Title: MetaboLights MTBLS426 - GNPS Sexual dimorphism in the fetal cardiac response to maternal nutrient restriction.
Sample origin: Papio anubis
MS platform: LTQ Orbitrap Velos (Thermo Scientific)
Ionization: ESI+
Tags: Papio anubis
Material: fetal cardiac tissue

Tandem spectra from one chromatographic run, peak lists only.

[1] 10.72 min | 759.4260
90.9080/3.2, 123.1171/4.5, 184.0732/100.0, 185.0772/10.4, 216.1232/20.9, 344.2046/6.8, 385.3378/3.2, 637.7104/3.4, 723.3120/3.1, 759.4245/5.7

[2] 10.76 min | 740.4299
216.0797/72.9, 244.0494/100.0, 298.2198/41.6, 326.2177/60.7, 373.2203/36.0, 499.3726/94.6, 527.4225/97.2, 581.4381/46.9, 609.5281/40.9, 724.7652/30.9

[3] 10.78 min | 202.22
128.0298/5.0, 142.0113/100.0, 143.0586/26.4, 143.8457/3.2, 160.0445/25.0, 160.9711/25.5, 172.0462/5.1, 175.0026/13.7, 178.9667/4.5, 184.0654/14.3

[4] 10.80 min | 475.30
128.8263/5.4, 138.0492/11.8, 208.9350/5.3, 219.7809/5.1, 251.0474/7.7, 307.1097/44.0, 363.1715/100.0, 383.9044/5.3, 419.1390/9.7, 419.2313/11.2

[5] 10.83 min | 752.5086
102.0911/24.5, 168.1382/83.2, 184.0733/6.8, 184.1699/6.0, 302.1971/3.2, 369.2388/10.3, 385.2693/19.7, 451.3175/13.0, 569.3445/5.3, 752.5052/100.0

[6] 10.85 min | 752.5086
168.0578/87.4, 369.3511/58.7, 385.4393/51.7, 392.2708/100.0, 451.4228/98.9, 569.4723/34.2, 652.4766/26.6, 691.3464/36.0, 702.4576/30.4, 734.6224/37.5

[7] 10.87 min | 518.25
377.3148/47.8, 400.3368/26.8, 432.3490/20.3, 441.4634/21.3, 455.7274/33.5, 473.2859/22.2, 474.1618/45.8, 500.4922/100.0, 501.4971/93.8, 509.8816/33.3

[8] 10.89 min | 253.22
97.1150/6.1, 125.1154/4.3, 135.1049/6.0, 151.1053/5.9, 207.2455/11.8, 211.1942/16.4, 217.1972/35.0, 217.8044/7.1, 225.2576/6.3, 235.2034/100.0

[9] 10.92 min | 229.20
128.9534/2.6, 155.1178/8.0, 172.1439/0.9, 206.8910/0.5, 212.1758/3.8, 229.2022/100.0

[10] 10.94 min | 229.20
125.0934/22.0, 131.1023/12.3, 141.1370/19.3, 155.0804/4.9, 170.1860/6.1, 171.2044/9.2, 187.2123/8.7, 211.2052/100.0, 212.2397/57.4, 222.0995/10.8

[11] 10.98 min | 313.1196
82.9781/18.1, 109.1495/9.1, 175.0564/13.3, 213.1985/6.7, 253.2509/19.1, 257.1329/100.0, 260.7212/5.9, 271.2125/68.3, 295.2632/61.8, 296.2462/9.1

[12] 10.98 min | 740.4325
123.1167/13.4, 125.0960/6.8, 168.1382/100.0, 184.0730/5.3, 202.1069/11.3, 326.1964/6.0, 369.2382/61.3, 373.1965/69.5, 451.3156/9.4, 740.4320/47.1
